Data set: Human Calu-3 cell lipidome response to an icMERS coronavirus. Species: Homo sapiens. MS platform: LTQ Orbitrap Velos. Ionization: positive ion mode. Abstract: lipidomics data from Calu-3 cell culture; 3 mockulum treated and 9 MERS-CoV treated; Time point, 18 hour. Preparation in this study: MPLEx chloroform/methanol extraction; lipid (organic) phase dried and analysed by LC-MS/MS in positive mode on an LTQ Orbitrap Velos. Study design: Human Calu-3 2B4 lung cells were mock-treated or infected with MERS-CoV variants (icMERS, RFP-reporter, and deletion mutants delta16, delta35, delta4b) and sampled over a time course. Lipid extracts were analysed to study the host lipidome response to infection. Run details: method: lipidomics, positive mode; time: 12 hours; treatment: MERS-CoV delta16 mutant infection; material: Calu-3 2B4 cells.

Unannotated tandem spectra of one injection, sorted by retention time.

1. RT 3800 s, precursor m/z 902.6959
strong (>30%): 842.6827 183.9973
medium (5-30%): 885.0054 843.7241 841.9639 592.5334
weak (<5%): 883.9607 719.6746 717.7727 603.6756

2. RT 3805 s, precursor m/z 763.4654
strong (>30%): 407.4155 389.4330 184.0088
medium (5-30%): 746.2800 665.6315 643.6723 639.6627 622.6802 621.6909 620.7145 617.6425 578.6122 322.0047 185.0050

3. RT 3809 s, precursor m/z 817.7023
strong (>30%): 184.0055
medium (5-30%): 799.7991 185.9929 184.9937
weak (<5%): 376.3998

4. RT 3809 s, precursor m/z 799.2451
strong (>30%): 739.5598 184.0733
medium (5-30%): 740.5636 593.5865 185.0770 146.9819
weak (<5%): 615.5661 594.5903

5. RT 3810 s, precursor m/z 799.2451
strong (>30%): 740.6292 739.6417
medium (5-30%): 183.9936
weak (<5%): 781.8654 780.8138 755.6111 658.7580 657.6733 615.6771 593.7405

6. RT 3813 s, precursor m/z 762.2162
strong (>30%): 184.0732
medium (5-30%): 417.0341 361.0258 357.0670 343.0156 301.0591 299.0616 283.0484 282.0513 281.0512 221.0844 185.0769 149.0448
weak (<5%): 151.0417

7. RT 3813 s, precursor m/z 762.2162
strong (>30%): 620.6728 507.0961 506.1443 505.1470 433.0853 432.1199 431.0965 283.0094 282.0399 281.0019 183.9925
medium (5-30%): 621.6511 343.0813 284.0138

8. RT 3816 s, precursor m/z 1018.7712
strong (>30%): 1000.8334 960.6165 856.5768
medium (5-30%): 1001.7935 958.8192 836.7919 676.6943 523.7210 522.6395 497.6046 496.7745 407.2948 406.2918 387.9404

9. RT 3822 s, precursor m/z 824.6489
strong (>30%): 765.5771 644.6343 292.3001 278.2844 264.2690 184.0735
medium (5-30%): 824.6505 766.5811 683.5955 646.6505 641.5854 619.6029 164.0086 146.9820

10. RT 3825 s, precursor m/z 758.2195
strong (>30%): 429.0887 415.0370 395.3518 367.3205 359.0286 355.0699 341.0178 339.2895 299.0616 281.0512 221.0844 184.0733 149.0449
medium (5-30%): 420.3233

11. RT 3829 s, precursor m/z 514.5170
strong (>30%): 514.5245 497.4228 496.4986
medium (5-30%): 479.5655 456.3632 455.2587 440.4374 383.3463
weak (<5%): 498.1533 487.3579 454.5293 441.3232 415.4685 295.2408

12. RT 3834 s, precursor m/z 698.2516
strong (>30%): 295.1032 281.0512 225.0429 221.0845 149.0449
medium (5-30%): 369.1218 355.0698 299.0615 239.0951 207.0323 147.0657
weak (<5%): 313.1136 209.0117 167.0556

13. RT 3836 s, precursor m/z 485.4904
strong (>30%): 441.8715 385.9452 338.3218 298.9149 252.1759 214.8775 213.1118 114.9608 109.1009

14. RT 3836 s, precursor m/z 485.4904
strong (>30%): 485.4953 467.4133
medium (5-30%): 468.4995 427.3812
weak (<5%): 476.4014 443.3045 442.3535 441.4212 425.3824 359.2978 353.3301 335.3387 303.2516 295.0723

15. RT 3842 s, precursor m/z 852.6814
strong (>30%): 793.6733 792.6935 711.7065 183.9991
weak (<5%): 809.6670 808.6125 791.7120 710.9366

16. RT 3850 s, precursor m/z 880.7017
strong (>30%): 183.9651
medium (5-30%): 862.8336 837.6014 821.6453 820.6144 798.6244 739.6609 186.0403 184.9034
weak (<5%): 793.5623 697.6257 696.7211 640.5311 593.5959

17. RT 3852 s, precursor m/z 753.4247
strong (>30%): 379.3859 361.4008
medium (5-30%): 736.3224 340.0168

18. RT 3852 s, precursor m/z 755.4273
strong (>30%): 738.4274 381.3988 380.3899 379.4161 363.3511 361.3220
medium (5-30%): 737.7117 736.7282 696.6108 695.6255 362.3858 342.0801 341.0134 340.0602

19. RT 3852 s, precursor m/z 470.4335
strong (>30%): 470.5226
medium (5-30%): 469.5072

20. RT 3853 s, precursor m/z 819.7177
strong (>30%): 184.0012
medium (5-30%): 801.7924 185.9783 184.9780
weak (<5%): 760.5969

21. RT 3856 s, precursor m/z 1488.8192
strong (>30%): 1472.0435 1471.3756 1429.2219 1417.0891 1125.2968
medium (5-30%): 1233.7888 1150.6952 901.5870 898.6881 894.6464 881.6510 720.8826 651.6200 473.5511

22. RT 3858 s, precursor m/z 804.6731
strong (>30%): 184.0630
medium (5-30%): 185.0311
weak (<5%): 680.7657 186.0336

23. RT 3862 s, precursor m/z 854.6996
strong (>30%): 713.7712 184.0553
medium (5-30%): 712.9427 711.8232
weak (<5%): 795.7290 794.7724 655.6851 185.0296

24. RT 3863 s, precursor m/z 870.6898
strong (>30%): 183.9550
medium (5-30%): 827.6252 811.6346 810.6335
weak (<5%): 852.8260 851.8286 769.5287 729.7349 685.6270 606.4301

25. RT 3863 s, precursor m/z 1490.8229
strong (>30%): 1431.6893 1210.7078 900.6038 899.6299 874.6345 873.5975
medium (5-30%): 1482.1720 1473.0126 1238.0426 1236.8702 926.7814 925.6249 901.5771 872.9569

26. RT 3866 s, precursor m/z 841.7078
strong (>30%): 782.6306 184.0733
medium (5-30%): 841.7025 781.6274 658.6385 657.6346 293.3035 292.3000 146.9819
weak (<5%): 717.6158 661.6608 656.6321 294.3069

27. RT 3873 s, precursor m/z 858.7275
strong (>30%): 840.9731 815.7427
medium (5-30%): 841.7966 840.2946 816.8237 799.7784 798.7191 771.5605 735.8152 717.7605 673.7082 496.4528 474.4733 184.0298

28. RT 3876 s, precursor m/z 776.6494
strong (>30%): 183.9967
medium (5-30%): 635.7179 591.6545 392.3321
weak (<5%): 758.7399 733.6043 652.6889 577.6089 390.4199 385.3163 184.9785

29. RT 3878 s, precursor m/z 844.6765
strong (>30%): 183.9920
medium (5-30%): 827.8602 802.6985 786.7053 785.7667 660.7222 184.9442
weak (<5%): 828.8099 826.9536 704.7205

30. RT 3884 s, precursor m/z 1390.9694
strong (>30%): 1374.4225 1373.4803 1372.7649 1331.1388 1330.3425 1261.2849 1204.3862 938.6926 871.6299 845.5916 843.6666 824.7263 817.5947 727.4489

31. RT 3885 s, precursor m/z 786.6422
strong (>30%): 474.4231 395.3845 392.3262
medium (5-30%): 768.7150 645.7058 423.4078 420.3549 367.3362 364.2841 184.0209
weak (<5%): 446.3548 313.2853 294.3095

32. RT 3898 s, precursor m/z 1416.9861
strong (>30%): 897.5731 871.4620 853.4651 843.5355 825.4749
medium (5-30%): 1399.0496 1357.9215 1356.4663 879.4932 878.7843 869.5811 851.4625 845.6311 827.5403

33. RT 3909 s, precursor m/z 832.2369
strong (>30%): 355.0698 299.0616 281.0511 221.0844
medium (5-30%): 415.0368 400.9845 359.0285 341.0178 285.0097 266.9990 239.0950 225.0429 184.0733 149.0449

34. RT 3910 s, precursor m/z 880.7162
strong (>30%): 880.7209 184.0733
weak (<5%): 186.0777 185.0770 124.9999

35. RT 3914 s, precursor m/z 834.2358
strong (>30%): 357.0671 356.0702 355.0695 299.0613 281.0508 221.0842 149.0448
medium (5-30%): 341.0172 285.0096 283.0482 282.0511 239.0950 225.0428 184.0729

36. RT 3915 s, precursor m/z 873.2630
strong (>30%): 855.8992 854.9183 814.7484 813.7499 687.8309 599.6640 184.0113
medium (5-30%): 856.8807 830.6911 829.6126 813.0239 812.0655 617.5760 185.0036

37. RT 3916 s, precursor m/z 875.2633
strong (>30%): 816.7047 815.6941 690.7273 601.6147
medium (5-30%): 857.8843 856.7762 832.8109 831.7245 734.7913 733.7806 689.7849 600.6486
weak (<5%): 751.7578 691.5663

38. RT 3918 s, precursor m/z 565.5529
strong (>30%): 547.6090 309.2864 297.2928 291.2962 253.1941
medium (5-30%): 407.4709 281.2752 239.1830 197.1281 183.1123 169.1221 155.0799 141.0621 127.0242

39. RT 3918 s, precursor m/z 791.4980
strong (>30%): 649.7050 606.6059 435.4128 417.4363 183.9644
medium (5-30%): 774.4700 773.7333 693.6707 667.6269 650.7097 648.7907 645.7338 605.6390 321.9216

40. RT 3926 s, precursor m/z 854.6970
strong (>30%): 795.7367 713.7426 183.9989
medium (5-30%): 794.7579 674.8512
weak (<5%): 836.9265 811.7830 712.9885 692.7648 691.7907 673.7573 671.7880 655.6846 592.6323

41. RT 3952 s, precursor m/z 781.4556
strong (>30%): 407.3978 389.3843
medium (5-30%): 764.2712 339.9886
weak (<5%): 656.6514

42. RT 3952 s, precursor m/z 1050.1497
strong (>30%): 526.5822 525.5792 524.5763
weak (<5%): 527.5855 296.3311 268.3001

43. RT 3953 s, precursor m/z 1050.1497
strong (>30%): 526.5726 525.7068 524.8788

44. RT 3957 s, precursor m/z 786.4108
strong (>30%): 184.0730
medium (5-30%): 786.4135 395.3513 339.2891
weak (<5%): 392.2914 313.2728 124.9997

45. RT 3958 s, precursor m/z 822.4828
strong (>30%): 779.7188 763.6641 184.0151
medium (5-30%): 805.9031 804.8991 764.7942 762.7843 724.7329 681.7037 639.5627 549.6213
weak (<5%): 698.7830 548.5771 437.3078

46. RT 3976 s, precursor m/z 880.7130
strong (>30%): 821.7559 820.7600 739.7899 184.0114
medium (5-30%): 862.9358 819.8387 697.8157
weak (<5%): 862.1091 696.7670 674.8344 623.7560

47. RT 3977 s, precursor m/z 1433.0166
strong (>30%): 1416.3275 1415.3361 1376.1187 1150.1277 885.6400 873.6804 871.6177 867.5950 859.6364 853.6631 845.5415 835.5988 575.5142
medium (5-30%): 1417.3173

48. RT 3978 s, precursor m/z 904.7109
strong (>30%): 845.7606 844.7321 183.9765
medium (5-30%): 887.9222 887.0712 886.0639 846.8822 843.6645 763.8161 762.7454 721.8399 647.5554 605.6580 577.5907

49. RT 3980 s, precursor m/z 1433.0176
strong (>30%): 1415.5314 1414.5885 1389.9630 1375.2084 1373.3793 885.7749 858.7960 857.6228 575.7123
medium (5-30%): 1391.1561 1387.9077 1348.0829 1244.5427 852.7524

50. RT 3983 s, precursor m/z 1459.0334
strong (>30%): 897.4938 885.5022 876.5187 875.4210 871.4647 867.4994 858.5809 857.5531 853.5344
medium (5-30%): 1441.3854 899.6681 883.7395 879.7556 859.5217

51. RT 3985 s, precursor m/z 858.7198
strong (>30%): 183.9971
medium (5-30%): 840.9200 185.9776 184.9800
weak (<5%): 839.9180 815.7774 799.7385 798.8046 717.7793

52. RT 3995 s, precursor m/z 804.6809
strong (>30%): 184.0071
medium (5-30%): 605.6270
weak (<5%): 786.8415 785.8430 663.7191 184.9935

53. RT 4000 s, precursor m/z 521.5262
strong (>30%): 467.5658
medium (5-30%): 447.5229
weak (<5%): 449.5376 429.5154

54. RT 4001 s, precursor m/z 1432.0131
strong (>30%): 1414.2992 1413.3635 857.7107 853.4922
medium (5-30%): 1415.3896 1374.1643 1372.4371 1332.0341 1092.9778 849.6755 605.7202 604.7716 603.8065 575.5533

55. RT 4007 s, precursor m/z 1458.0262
strong (>30%): 1440.3136 1439.3123 883.7764 880.6602 879.6859 877.5670 857.7405 855.7737 851.5291 849.5175 604.6552 603.6108 602.6919 601.6621

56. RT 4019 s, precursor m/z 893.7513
strong (>30%): 184.0730
medium (5-30%): 524.5761 185.0774 146.9812
weak (<5%): 889.6406 833.8089 689.6339 688.6290 670.0500 425.4096 412.1497 325.3388 288.3128 237.8995

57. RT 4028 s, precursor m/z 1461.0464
strong (>30%): 1443.3645 900.8909 886.6909 885.5844 872.5917 871.5940 868.5912 867.4199 860.6432 859.6488 857.6943
medium (5-30%): 898.8011 887.4515 884.5968

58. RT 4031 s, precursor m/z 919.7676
strong (>30%): 184.0731
medium (5-30%): 832.5873 737.6397 663.4976 640.1453 639.1433 185.0776 146.9817
weak (<5%): 644.4591 637.1257 550.5964 195.0999 143.0898 124.9999

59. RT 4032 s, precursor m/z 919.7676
strong (>30%): 902.8812 901.8740 900.8961 884.7982 861.7888 860.7510 859.7916 837.6426 832.6359 663.6721 639.2369 637.4712 550.6371
medium (5-30%): 831.8786

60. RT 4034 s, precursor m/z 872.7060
strong (>30%): 183.9821
medium (5-30%): 855.7301 854.8747 853.8763 813.6645 687.6641
weak (<5%): 837.0319 814.7217 812.7595 771.5735 608.5972
